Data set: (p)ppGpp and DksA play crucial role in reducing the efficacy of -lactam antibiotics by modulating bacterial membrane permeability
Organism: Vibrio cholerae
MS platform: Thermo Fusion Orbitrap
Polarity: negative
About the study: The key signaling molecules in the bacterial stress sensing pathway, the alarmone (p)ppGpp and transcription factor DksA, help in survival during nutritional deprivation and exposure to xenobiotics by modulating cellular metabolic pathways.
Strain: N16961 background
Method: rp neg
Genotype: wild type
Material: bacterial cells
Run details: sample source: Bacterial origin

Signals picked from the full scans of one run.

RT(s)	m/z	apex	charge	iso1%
286	531.8837	3.9e3	-	-
286	342.9477	3.1e3	-	-
286	282.9410	3.0e3	-	-
286	459.8843	2.9e3	-	-
288	258.1461	2.1e4	-	-
288	378.9187	1.6e4	-	-
288	535.0848	1.2e4	2	59
288	257.9192	5.1e3	-	-
288	379.9315	4.6e3	-	-
288	598.8537	4.5e3	-	-
288	507.8759	4.3e3	-	-
288	201.8893	4.3e3	-	-
288	163.8468	3.9e3	-	-
288	562.0423	3.9e3	-	-
288	424.8183	3.8e3	-	-
288	436.8774	3.2e3	-	-
288	296.8904	3.2e3	-	-
288	310.8580	3.1e3	-	-
288	235.9087	2.8e3	-	-
290	203.0561	6.3e3	-	-
290	208.9364	5.7e3	-	-
292	228.9603	2.1e4	-	-
292	259.1301	2.0e4	-	-
292	91.0144	1.6e4	-	-
292	472.1033	1.6e4	-	-
292	211.9181	7.7e3	-	-
292	361.8725	4.8e3	-	-
292	418.9162	3.9e3	-	-
292	250.8843	3.7e3	-	-
292	238.9371	3.7e3	-	-
293	91.2347	5.8e3	-	-
293	356.8310	3.8e3	-	-
295	172.8320	4.4e3	-	-
295	147.9395	3.2e3	-	-
295	104.9279	3.0e3	-	-
297	197.8079	2.1e4	-	-
297	195.8109	2.1e4	-	-
297	243.0043	2.1e4	-	-
297	170.8332	2.1e4	-	-
297	191.8551	2.0e4	-	-
